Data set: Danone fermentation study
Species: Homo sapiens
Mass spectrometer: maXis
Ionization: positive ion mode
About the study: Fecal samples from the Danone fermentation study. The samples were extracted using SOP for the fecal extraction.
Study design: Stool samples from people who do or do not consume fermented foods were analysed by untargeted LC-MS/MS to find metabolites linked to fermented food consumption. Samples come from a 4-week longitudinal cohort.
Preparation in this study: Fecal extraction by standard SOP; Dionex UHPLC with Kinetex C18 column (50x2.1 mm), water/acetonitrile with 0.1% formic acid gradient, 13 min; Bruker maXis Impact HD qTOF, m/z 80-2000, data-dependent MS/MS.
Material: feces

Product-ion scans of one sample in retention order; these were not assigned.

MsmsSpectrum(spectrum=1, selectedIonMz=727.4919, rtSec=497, ions=[(87.045, 2), (175.133, 2), (184.887, 3), (243.165, 2), (320.861, 2), (330.222, 1), (331.234, 2), (337.101, 7), (506.344, 2), (563.373, 2), (724.468, 10), (724.614, 2), (724.983, 5), (725.476, 3), (725.523, 5), (725.838, 2), (725.971, 5), (727.495, 100)])

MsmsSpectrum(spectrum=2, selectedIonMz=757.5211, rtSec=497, ions=[(117.089, 8), (158.963, 6), (184.887, 12), (216.920, 5), (226.948, 8), (337.098, 6), (365.128, 7), (569.592, 5), (604.426, 7), (724.470, 8), (727.500, 5), (728.001, 5), (728.473, 9), (728.523, 6), (754.486, 6), (755.039, 4), (755.542, 6), (757.520, 100)])

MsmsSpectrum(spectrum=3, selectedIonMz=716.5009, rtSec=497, ions=[(101.098, 28), (115.073, 25), (117.089, 19), (175.130, 20), (185.120, 20), (197.112, 15), (206.139, 15), (214.137, 18), (226.948, 9), (273.186, 12), (388.236, 10), (445.277, 20), (680.944, 14), (713.473, 100), (713.975, 59), (714.483, 48), (714.964, 10), (714.995, 13)])

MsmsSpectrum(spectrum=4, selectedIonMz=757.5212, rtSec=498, ions=[(158.961, 4), (186.128, 5), (215.151, 6), (216.924, 3), (226.949, 4), (365.137, 37), (385.228, 3), (407.335, 4), (418.864, 4), (725.470, 3), (727.509, 4), (727.984, 5), (753.483, 4), (754.548, 6), (754.852, 3), (755.027, 6), (755.520, 5), (757.521, 100)])

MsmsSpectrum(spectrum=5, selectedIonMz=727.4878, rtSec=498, ions=[(215.154, 3), (226.950, 2), (244.161, 4), (252.877, 2), (337.103, 53), (338.108, 13), (339.113, 4), (387.232, 2), (389.254, 2), (503.326, 2), (685.412, 2), (723.467, 3), (724.441, 4), (724.471, 3), (724.972, 10), (725.021, 6), (725.513, 6), (727.490, 100)])

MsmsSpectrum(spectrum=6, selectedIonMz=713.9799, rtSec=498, ions=[(81.033, 10), (115.074, 12), (158.931, 9), (185.113, 12), (186.127, 9), (243.155, 17), (273.188, 19), (325.055, 9), (387.227, 11), (561.377, 9), (582.790, 9), (680.449, 9), (684.471, 13), (690.470, 11), (690.960, 10), (710.425, 10), (711.470, 14), (713.974, 100)])

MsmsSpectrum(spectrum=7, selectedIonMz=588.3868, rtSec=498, ions=[(81.029, 5), (90.979, 5), (115.075, 5), (157.127, 5), (184.889, 5), (237.156, 4), (283.166, 6), (293.708, 4), (333.166, 6), (352.888, 4), (362.877, 8), (371.199, 4), (387.237, 5), (485.329, 4), (565.888, 5), (585.452, 8), (586.434, 8), (588.386, 100)])

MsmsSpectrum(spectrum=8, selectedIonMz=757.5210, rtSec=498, ions=[(117.092, 3), (184.886, 2), (200.953, 2), (226.937, 2), (365.132, 8), (366.140, 5), (447.230, 2), (622.424, 1), (714.350, 1), (724.962, 1), (736.115, 1), (746.537, 2), (747.438, 1), (754.505, 2), (754.556, 6), (755.037, 6), (755.558, 5), (757.518, 100)])

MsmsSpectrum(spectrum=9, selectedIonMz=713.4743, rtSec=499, ions=[(87.047, 9), (101.060, 4), (185.120, 7), (226.955, 6), (273.190, 4), (302.213, 7), (337.104, 4), (366.273, 4), (374.736, 4), (572.298, 4), (619.399, 6), (690.440, 4), (690.481, 5), (710.434, 13), (710.991, 6), (711.437, 7), (711.504, 8), (713.475, 100)])

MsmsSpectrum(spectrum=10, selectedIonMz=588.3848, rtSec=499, ions=[(109.098, 4), (119.084, 4), (200.950, 4), (206.135, 4), (226.947, 6), (231.797, 4), (293.708, 5), (450.889, 4), (503.326, 5), (519.267, 5), (520.958, 4), (532.022, 4), (544.348, 4), (565.379, 8), (566.385, 6), (585.360, 6), (585.867, 4), (588.389, 100)])

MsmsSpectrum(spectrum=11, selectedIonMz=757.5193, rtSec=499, ions=[(117.091, 2), (175.136, 1), (273.186, 2), (282.189, 1), (365.103, 1), (365.136, 4), (506.341, 1), (550.754, 1), (621.410, 1), (662.921, 1), (753.977, 1), (754.456, 1), (754.567, 6), (754.622, 1), (755.042, 7), (755.438, 1), (755.551, 6), (757.521, 100)])

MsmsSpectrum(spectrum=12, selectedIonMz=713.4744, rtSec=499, ions=[(87.047, 4), (139.072, 3), (184.892, 4), (214.137, 3), (229.143, 2), (233.176, 3), (244.168, 3), (329.193, 3), (399.236, 3), (485.914, 3), (505.348, 3), (532.326, 3), (679.470, 3), (690.474, 7), (710.455, 3), (711.000, 4), (711.502, 9), (713.476, 100)])

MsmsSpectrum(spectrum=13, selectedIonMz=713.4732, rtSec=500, ions=[(99.079, 3), (184.888, 2), (252.883, 2), (264.178, 2), (337.083, 2), (389.251, 2), (561.362, 4), (591.386, 2), (661.451, 2), (661.952, 2), (677.432, 2), (679.459, 2), (690.472, 3), (710.951, 2), (710.999, 6), (711.512, 4), (711.955, 2), (713.474, 100)])

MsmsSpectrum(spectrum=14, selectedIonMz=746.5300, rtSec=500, ions=[(81.030, 18), (115.075, 29), (117.090, 46), (157.106, 19), (175.134, 54), (186.125, 41), (215.149, 55), (244.165, 32), (291.224, 18), (302.209, 26), (331.214, 29), (331.237, 23), (447.293, 32), (713.483, 23), (713.970, 24), (744.154, 26), (744.513, 38), (744.842, 100)])

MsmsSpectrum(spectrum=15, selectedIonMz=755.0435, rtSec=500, ions=[(87.046, 10), (117.088, 18), (157.120, 13), (175.132, 21), (186.123, 18), (215.148, 12), (271.152, 10), (291.215, 11), (302.211, 16), (331.235, 13), (365.138, 11), (389.249, 14), (447.287, 12), (448.303, 22), (503.316, 12), (679.460, 12), (747.536, 13), (755.046, 100)])

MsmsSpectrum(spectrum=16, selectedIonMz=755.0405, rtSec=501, ions=[(81.031, 18), (101.099, 28), (117.089, 34), (175.131, 18), (186.125, 22), (215.139, 18), (226.942, 16), (244.166, 19), (331.227, 32), (360.260, 23), (365.132, 17), (389.248, 26), (447.298, 24), (505.334, 33), (563.379, 25), (621.418, 35), (679.461, 23), (755.046, 100)])

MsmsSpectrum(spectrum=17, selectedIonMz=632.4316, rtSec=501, ions=[(87.045, 2), (99.079, 2), (99.115, 2), (158.104, 2), (158.958, 5), (162.998, 2), (226.953, 6), (294.937, 4), (311.837, 2), (362.840, 2), (362.924, 4), (430.910, 3), (461.303, 2), (496.859, 2), (543.350, 2), (625.032, 2), (630.464, 5), (632.433, 100)])

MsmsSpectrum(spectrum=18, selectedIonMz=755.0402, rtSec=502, ions=[(99.079, 11), (115.076, 11), (117.092, 42), (175.131, 17), (186.124, 14), (215.144, 19), (244.166, 13), (313.198, 11), (389.246, 16), (447.291, 19), (448.305, 12), (505.341, 26), (563.378, 34), (621.427, 15), (737.502, 17), (747.038, 20), (752.514, 14), (755.046, 100)])

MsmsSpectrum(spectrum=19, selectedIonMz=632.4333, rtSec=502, ions=[(89.060, 2), (158.965, 3), (206.140, 8), (226.951, 7), (243.179, 2), (251.171, 2), (322.729, 2), (400.843, 2), (430.917, 3), (436.705, 2), (534.309, 3), (595.867, 2), (606.712, 2), (621.969, 2), (629.456, 2), (629.954, 4), (630.444, 2), (632.431, 100)])

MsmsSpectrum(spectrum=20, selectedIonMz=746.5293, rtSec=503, ions=[(81.032, 30), (101.095, 32), (117.090, 100), (157.105, 21), (175.132, 85), (186.124, 90), (215.144, 67), (233.175, 38), (244.166, 96), (273.186, 95), (302.207, 53), (331.227, 42), (447.293, 28), (505.334, 37), (563.380, 20), (621.423, 30), (679.462, 23), (744.839, 69)])

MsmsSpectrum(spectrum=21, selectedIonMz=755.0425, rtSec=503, ions=[(117.089, 24), (175.130, 22), (186.125, 17), (233.175, 21), (302.211, 25), (331.225, 21), (389.254, 48), (447.295, 27), (503.318, 12), (505.338, 26), (563.368, 22), (621.420, 17), (679.458, 28), (680.467, 17), (737.499, 17), (746.525, 13), (747.035, 17), (755.044, 100)])

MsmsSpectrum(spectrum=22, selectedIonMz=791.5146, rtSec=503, ions=[(107.967, 6), (226.947, 5), (337.113, 6), (663.145, 5), (706.834, 5), (749.907, 5), (756.506, 13), (757.519, 98), (757.960, 6), (758.027, 100), (758.415, 6), (758.521, 38), (759.035, 17), (781.810, 5), (787.534, 6), (788.558, 5), (789.497, 15), (791.505, 6)])

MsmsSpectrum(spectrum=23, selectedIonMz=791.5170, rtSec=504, ions=[(158.964, 7), (173.100, 6), (346.795, 6), (388.849, 7), (600.876, 6), (727.634, 6), (756.377, 6), (756.498, 6), (757.369, 13), (757.519, 100), (758.024, 97), (758.526, 41), (759.037, 25), (787.536, 6), (788.212, 5), (789.490, 13), (789.576, 10), (791.518, 6)])

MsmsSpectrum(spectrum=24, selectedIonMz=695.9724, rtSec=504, ions=[(87.044, 31), (177.125, 11), (185.112, 11), (226.946, 21), (264.176, 12), (363.183, 12), (452.972, 13), (494.653, 13), (602.430, 16), (633.396, 13), (646.929, 19), (675.954, 16), (676.446, 12), (689.471, 11), (692.474, 16), (693.467, 31), (694.442, 13), (695.969, 100)])

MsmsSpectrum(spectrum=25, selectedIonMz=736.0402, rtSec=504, ions=[(87.046, 43), (90.975, 45), (115.075, 45), (117.092, 78), (137.105, 50), (175.132, 80), (204.155, 51), (226.950, 68), (244.169, 36), (262.200, 33), (291.217, 50), (483.354, 46), (525.359, 48), (698.446, 100), (698.491, 48), (698.952, 89), (699.439, 34), (734.471, 38)])

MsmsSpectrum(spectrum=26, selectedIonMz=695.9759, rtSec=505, ions=[(81.030, 16), (87.044, 76), (203.128, 15), (216.920, 13), (226.115, 10), (226.952, 29), (229.141, 12), (233.174, 13), (258.166, 22), (337.103, 15), (422.882, 11), (646.421, 14), (675.450, 39), (675.983, 14), (693.448, 20), (693.492, 32), (694.004, 16), (695.974, 100)])

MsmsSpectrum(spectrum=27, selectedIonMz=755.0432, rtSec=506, ions=[(81.030, 29), (99.080, 23), (115.076, 27), (117.089, 44), (175.137, 38), (273.190, 28), (371.226, 23), (389.247, 36), (447.295, 31), (503.321, 27), (505.341, 27), (561.367, 36), (563.380, 40), (621.427, 40), (737.504, 27), (746.531, 35), (747.027, 24), (755.036, 100)])

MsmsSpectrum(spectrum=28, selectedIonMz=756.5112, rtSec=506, ions=[(115.076, 2), (117.088, 3), (176.137, 2), (184.890, 2), (243.157, 2), (244.162, 3), (273.188, 2), (291.219, 2), (331.229, 2), (387.233, 3), (389.254, 2), (621.414, 2), (622.429, 2), (746.534, 2), (753.468, 2), (754.040, 3), (754.531, 5), (756.512, 100)])

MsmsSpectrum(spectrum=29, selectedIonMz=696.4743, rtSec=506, ions=[(81.030, 11), (87.043, 46), (145.082, 15), (203.128, 20), (216.925, 12), (226.951, 19), (258.164, 12), (357.195, 14), (417.240, 12), (524.821, 12), (532.318, 12), (653.457, 11), (675.447, 35), (675.952, 23), (676.439, 16), (690.648, 13), (693.491, 14), (696.479, 100)])

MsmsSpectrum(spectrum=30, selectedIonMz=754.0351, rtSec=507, ions=[(117.091, 86), (184.893, 34), (185.114, 52), (213.111, 35), (273.185, 43), (302.206, 40), (302.701, 57), (313.203, 38), (389.253, 55), (445.278, 73), (447.298, 63), (503.322, 45), (621.419, 45), (679.454, 36), (690.988, 38), (737.511, 51), (752.521, 53), (754.030, 100)])
